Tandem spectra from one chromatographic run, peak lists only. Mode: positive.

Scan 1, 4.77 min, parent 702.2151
mz: [702.2138,355.0689,371.1004,429.0871,445.1187,341.0167,281.0495,667.1753,223.0630,266.9983,297.0809,644.2936,643.2918,207.0301,519.1367,315.0928,651.1493,463.1321,685.1910,503.1082,221.0837,149.0437,184.0738,147.0652]
int: [100,55,54,41,41,25,19,14,13,11,9,9,5,4,3,3,2,2,2,2,1,1,1,1]

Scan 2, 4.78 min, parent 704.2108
mz: [704.2106,644.2944,357.0669,373.0994,447.1187,431.0870,371.1009,355.0696,343.0169,372.1007,669.1696,356.0707,445.1184,341.0176,429.0883,281.0502,430.0887,223.0620,446.1202,266.9987,283.0492,342.0180,268.9972,297.0819,282.0508,225.0605,643.2900,299.0815]
int: [100,30,23,21,20,19,17,16,11,10,10,9,9,9,9,8,7,6,6,5,5,4,4,3,3,3,3,3]

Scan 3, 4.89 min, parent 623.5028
mz: [623.5004,511.1919,567.2557,510.1904,566.2538,455.1306,339.2901,454.1273,223.0530,606.3194,280.1160,224.0549,336.1829,337.1820,272.2103,509.1881,335.1760,279.1138,563.3986,281.1226,337.2740,271.2044,225.0588,435.1605,537.2428,399.0708,453.1260,550.2537]
int: [100,34,29,16,8,7,6,5,5,4,4,4,4,3,3,3,3,3,3,3,2,2,2,2,2,2,1,1]

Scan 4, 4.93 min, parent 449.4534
mz: [449.4525,59.0620,431.4428,350.3426,414.3184,59.0825]
int: [100,39,8,1,1,1]

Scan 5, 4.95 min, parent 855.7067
mz: [465.4261,439.3746,670.4879,413.2661,207.9984,464.4146,648.5068,768.4556,463.4131]
int: [100,57,14,11,8,7,4,3,3]

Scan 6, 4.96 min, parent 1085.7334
mz: [1085.7311,465.4265,643.2892,464.4164,463.4115]
int: [100,91,20,18,12]

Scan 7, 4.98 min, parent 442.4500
mz: [424.4230,406.4104,388.4022,425.4342]
int: [100,8,6,3]

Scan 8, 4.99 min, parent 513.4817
mz: [459.4524,477.4673,496.3905,478.4205,464.4330,455.3528,59.0613,133.0906,496.4793,478.3557,453.3010,441.4392,95.0924,383.3353,235.1063,327.1999,436.4139,496.2356,496.2576,495.3871,453.3115,432.4322,422.3889,223.0885,295.1803,328.1950,131.0792,186.1521]
int: [100,64,58,57,56,55,50,50,40,40,28,27,23,20,20,19,18,17,17,17,17,16,16,15,15,14,12,11]

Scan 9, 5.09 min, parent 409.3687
mz: [409.3644,149.0233,392.2905,150.0259,167.0330,280.1520,113.1294,168.0320,279.1479,168.0539,95.0858,114.1374,57.0709]
int: [100,65,60,32,15,11,6,4,3,3,2,2,2]

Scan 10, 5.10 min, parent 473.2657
mz: [473.2619,417.1559,413.2615,59.0674,59.0611,301.1478,456.4125,211.1314,413.2872,88.1136,147.0202,305.0997]
int: [100,29,24,9,7,6,5,3,2,2,1,1]

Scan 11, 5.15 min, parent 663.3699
mz: [663.3606,522.4540,548.4771,504.4548,59.0611,607.3966,184.0691,504.4829,645.4762,551.3136,520.4258,520.4513,503.4771,645.5019,478.0381,207.1907,439.2183,521.4481,521.4286,521.4656,206.1873,661.3351,522.4994,504.5012,401.9744,184.0808,401.9885]
int: [100,43,26,19,15,13,9,9,7,5,5,5,5,5,4,4,4,4,3,3,3,2,2,2,2,2,1]

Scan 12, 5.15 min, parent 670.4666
mz: [670.4739,653.4503,519.3653,385.2954,501.3532,119.0841,239.2347,501.3773,653.3791,635.5272,652.4919,652.5256,397.2536,234.2195,373.3447,397.2977,135.0788,367.2882,490.4754,472.4489,369.2150,481.3921]
int: [100,95,57,33,15,14,14,5,5,4,3,3,3,3,3,3,3,2,2,2,2,2]

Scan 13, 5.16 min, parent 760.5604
mz: [575.5021,702.5040,184.0728]
int: [100,11,3]

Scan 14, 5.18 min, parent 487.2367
mz: [417.1560,147.0183,361.1029,361.0893,470.4619,165.0276,469.3819,452.4691,417.1239,97.0764,452.3586,147.1126,305.0309,229.0118,175.1244,89.1174,228.9979]
int: [100,15,13,9,9,8,6,6,5,5,4,4,3,3,3,3,2]

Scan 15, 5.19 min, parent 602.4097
mz: [602.4127,137.0607,217.0172,567.4659,385.2502,585.3975,567.4955,585.3480,519.4761,313.2733,585.5239,343.1791]
int: [100,12,9,7,4,4,4,2,2,2,1,1]

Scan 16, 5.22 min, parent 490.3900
mz: [490.3944,100.1129,175.0594,115.0379,455.3413,473.4030,473.4460,472.4623,206.1930,395.3986,473.2464,472.4715,455.3692,238.1073,391.2842,149.0177,83.0900,69.0325,97.0254,473.2741,391.3017,328.2640]
int: [100,23,20,9,6,3,3,3,3,2,2,2,2,2,2,2,2,1,1,1,1,1]

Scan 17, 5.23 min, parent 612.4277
mz: [281.0515,355.0684,297.0816,612.4343,223.0632,595.1378,207.0341,532.4712,267.0021,373.0784,299.0648,121.0622,371.1020,595.4308,265.0204,248.9889,595.4016,201.0227,190.9996]
int: [100,73,56,37,23,21,12,11,10,9,9,5,4,4,4,4,3,3,2]

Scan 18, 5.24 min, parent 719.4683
mz: [441.2993,702.4393,578.5242,219.1721,497.2726,184.0705,301.1381,604.5097,701.5831,578.5552,604.5461,646.3798,684.6116,301.1523,702.4880,577.5307,520.4481,497.2499,441.3450,550.4910,359.7639,59.0676,301.1660,560.5228,441.2123,329.1609,380.3841,701.5270]
int: [100,100,98,89,69,38,22,21,20,15,13,12,11,9,8,8,7,7,7,6,6,6,6,5,4,4,3,3]

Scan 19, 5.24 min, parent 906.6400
mz: [906.6436,560.4020,387.2786,733.5402,733.5065,891.6373]
int: [100,59,47,3,2,1]

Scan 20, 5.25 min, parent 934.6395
mz: [934.6443,749.4266,693.3631,527.3002,637.3016,731.4163,805.4898,581.2404,471.2395,675.3536,415.1768,619.2950,563.2265,861.5565,583.3680,639.4278,787.4708,787.5042,899.6087,805.5305]
int: [100,22,14,9,8,7,6,6,5,4,3,3,3,2,2,2,1,1,1,1]

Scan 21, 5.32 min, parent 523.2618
mz: [523.2609,159.0798,215.0824,159.0186,131.0846,107.0481,253.1202,144.0562,141.0698,131.0479,145.0646,271.1496,117.0697,129.0720,133.0639,147.0804,91.0555,521.5909]
int: [100,33,8,7,6,5,4,2,2,2,1,1,1,1,1,1,1,1]

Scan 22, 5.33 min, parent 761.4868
mz: [576.5067,575.5016]
int: [100,17]

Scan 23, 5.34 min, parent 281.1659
mz: [151.0267,150.0254,149.0222,207.0909,121.0296,206.0966,122.0303,205.0850,57.0733]
int: [100,73,57,21,5,3,3,3,2]

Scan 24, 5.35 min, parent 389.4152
mz: [389.4154,372.3197,372.2352,149.0249,129.0519,123.1155,263.2784,260.1935,130.0594,67.0567,259.1863,109.0979,95.0817,111.1187,97.1002,147.0641,111.0401,241.1775,71.0839,151.1485,129.0643,57.0714,101.0644,354.3005,55.0562,81.0667,242.1770,95.0877]
int: [100,51,23,11,10,8,6,6,5,5,5,5,5,4,4,4,4,2,2,2,2,2,2,1,1,1,1,1]

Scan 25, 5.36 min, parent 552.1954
mz: [371.0987,355.0679,552.1935,281.0493,266.9996,223.0644,535.4606,297.0827,445.1189,429.0873,341.0165,445.1380,221.0798,207.0316,59.0614,535.4091,476.2387,445.1019,535.3135,535.5365,494.2601,268.9746,149.0407]
int: [100,65,60,25,23,16,15,14,13,12,10,10,10,9,8,7,5,5,4,4,3,3,2]

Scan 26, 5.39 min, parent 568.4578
mz: [311.2579,533.4241,568.4584,514.5031,163.1500,353.2731]
int: [100,73,47,5,3,2]

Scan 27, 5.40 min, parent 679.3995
mz: [679.3903,184.0738,59.0626,621.3494,185.0770,677.2456,124.9996,677.3846]
int: [100,29,6,5,5,1,1,1]

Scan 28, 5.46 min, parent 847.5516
mz: [847.5599,576.5078,830.5310,552.3416,770.5099,575.5104,219.1750,548.4783,774.4720,630.3186,574.2674,574.4973,606.2681,547.4679,163.1088,686.3805,787.5266,612.3793,334.1806,770.5413,718.4318,394.2008,573.4935,830.7313,718.4020,770.4799,550.5029,362.1743]
int: [100,24,20,16,14,11,9,9,4,3,3,2,2,2,2,2,2,2,2,2,2,2,2,2,2,2,1,1]

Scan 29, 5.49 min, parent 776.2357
mz: [776.2327,371.1016,355.0707,445.1207,429.0896,741.1963,281.0511,503.1081,341.0184,297.0825,519.1385,223.0630,266.9987,593.4509,717.4454,389.1120,415.0378,207.0313,725.1671,221.0838,147.0646]
int: [100,64,55,38,34,29,25,25,22,11,10,10,8,5,5,5,5,3,2,2,2]

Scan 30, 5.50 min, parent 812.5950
mz: [754.5377,627.5236,184.0718,626.5220,625.5196]
int: [100,49,11,8,5]

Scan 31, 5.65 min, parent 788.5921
mz: [730.5377,788.5902,184.0728,603.5252]
int: [100,18,15,4]

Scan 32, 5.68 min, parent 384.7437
mz: [293.1792,384.7464,294.1928,311.1906,125.0001,86.0969,367.3485]
int: [100,13,7,3,3,3,3]

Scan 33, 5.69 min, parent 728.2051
mz: [184.0728,219.1735,547.4737,429.1680,476.3322,603.1573,587.5400,726.4843,579.8465,655.2811,547.4974,203.1500,185.0794,476.3045]
int: [100,71,32,19,15,8,8,7,6,5,4,4,3,3]

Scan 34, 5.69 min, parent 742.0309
mz: [730.5394,731.5468,184.0725,742.0316,569.4514,601.4792,693.4469,694.4467,476.3119,570.4655,552.5083,547.4716,553.4982,146.9822,693.4680,570.4449,600.4946,548.4810,732.5452]
int: [100,84,38,28,15,11,11,9,6,6,5,5,5,5,4,4,3,3,3]

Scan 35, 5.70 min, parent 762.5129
mz: [577.5202,762.5224,621.4890,704.5235,184.0732,337.2732]
int: [100,90,53,3,3,2]

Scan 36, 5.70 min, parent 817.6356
mz: [730.5364,184.0725,219.1731,817.6455,744.4598]
int: [100,12,7,6,3]

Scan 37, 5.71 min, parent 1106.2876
mz: [752.5208,730.5417,1106.2952,731.5394,693.4537,184.0739,753.5221,693.4369,753.5487]
int: [100,59,35,10,6,5,4,3,3]

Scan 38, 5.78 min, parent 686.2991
mz: [391.2831,355.0667,669.4656,371.1009,149.0225,279.1592,545.4583,281.0486,429.0875,545.4908,668.4581,167.0308,205.0826,119.0843,408.3112,669.5081,669.4420,668.5103,267.0045,207.0298,547.4626,545.5157,222.2224,261.1483,297.0811,651.4867,184.0674,223.0652]
int: [100,54,45,41,36,35,33,21,16,16,13,12,12,9,8,8,7,7,7,6,6,6,6,6,5,5,5,4]

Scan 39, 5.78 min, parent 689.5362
mz: [548.4752,547.4725,237.2203]
int: [100,20,2]

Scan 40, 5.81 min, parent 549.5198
mz: [531.5117,532.4119,513.5048,495.4853,532.2946,531.5419,346.2101,531.4141,121.1045,476.3371,489.2595,532.3758,489.2441,238.2186,135.1159,532.4913,531.4526,69.0720,83.0903,513.5296,123.1151,97.0981,519.5028,81.0744,210.1815]
int: [100,68,28,21,13,11,10,9,8,8,7,6,6,6,5,5,5,5,5,5,4,4,4,4,3]

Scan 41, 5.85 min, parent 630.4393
mz: [630.4463,137.0607,595.5007,440.0853,217.0203,469.3647,441.0918,441.0692,613.5454,613.4021,595.4800,319.0248]
int: [100,32,28,25,19,19,18,13,12,6,3,2]

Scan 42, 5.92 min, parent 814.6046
mz: [756.5558,814.6049,184.0730,629.5424]
int: [100,20,12,7]

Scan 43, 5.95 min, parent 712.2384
mz: [571.4736,695.4405,695.5166,695.4766,573.4995,495.4001,611.3687,573.4729,119.0822,102.1280,313.2667,555.2878,695.5386,475.2908,647.4492,355.0720,611.4031,597.4645,555.3141,415.3812,411.2808]
int: [100,24,14,12,10,7,6,6,6,5,4,3,3,3,3,3,3,3,3,2,2]

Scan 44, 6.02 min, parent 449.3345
mz: [449.3392,59.0628,431.4216,150.0237]
int: [100,59,4,1]

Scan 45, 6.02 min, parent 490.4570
mz: [206.1903,490.4581,472.4557,100.1121,437.4089,473.4645,284.2907,165.0876,224.2053,473.2879,473.4353,108.0823,370.3482,363.3898,347.3759,284.2979]
int: [100,78,58,11,9,4,3,3,3,3,3,3,2,2,2,2]

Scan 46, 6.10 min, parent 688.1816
mz: [547.4697,688.1788,357.0686,355.0754,502.4996,281.0536,373.0980,356.0742,372.1099,520.5074,371.0959,283.0501]
int: [100,20,6,5,3,3,3,3,2,2,2,2]

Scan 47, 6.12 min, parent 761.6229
mz: [703.5736,184.0731,576.5043]
int: [100,26,13]

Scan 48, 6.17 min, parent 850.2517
mz: [850.2512,355.0704,371.1011,445.1193,815.2108,429.0882,341.0173,281.0499,503.1017,266.9967,519.1395,297.0812,223.0635,577.1250,590.5572,415.0364,221.0840,389.1115,463.1306,207.0317,593.1608,799.1802]
int: [100,41,34,22,21,17,11,11,8,5,4,4,4,3,2,2,2,1,1,1,1,1]

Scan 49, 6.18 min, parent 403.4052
mz: [403.4013,57.0359,386.9466,291.1159,57.0750,75.0499,59.0627,94.0597,347.1654,75.0444,100.1190]
int: [100,40,29,25,18,13,11,9,9,8,5]

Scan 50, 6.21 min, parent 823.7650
mz: [823.7639,423.3811,550.4888,599.5010,755.5320,551.4999,549.4955,552.4995,549.4754,578.5101,736.5424,764.5349,736.5727,545.4125,184.0716,806.7363,552.5273,806.5955,563.5474,548.4734,545.4333]
int: [100,99,26,22,8,7,7,6,5,4,3,3,3,3,3,3,3,2,2,2,2]

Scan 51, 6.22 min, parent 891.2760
mz: [891.2759,733.5701,614.5510,752.0141,874.6031,732.5407,613.5592,614.5733,59.0631,752.0316,831.4976,831.5269,874.5790,619.5443,613.5359,874.5590,831.5523,592.4882,752.0443,184.0708,605.5143]
int: [100,24,18,15,13,12,10,9,8,8,6,6,6,5,5,4,3,3,2,2,1]

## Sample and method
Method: QTOF positive mode
Run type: pooled QC
Project: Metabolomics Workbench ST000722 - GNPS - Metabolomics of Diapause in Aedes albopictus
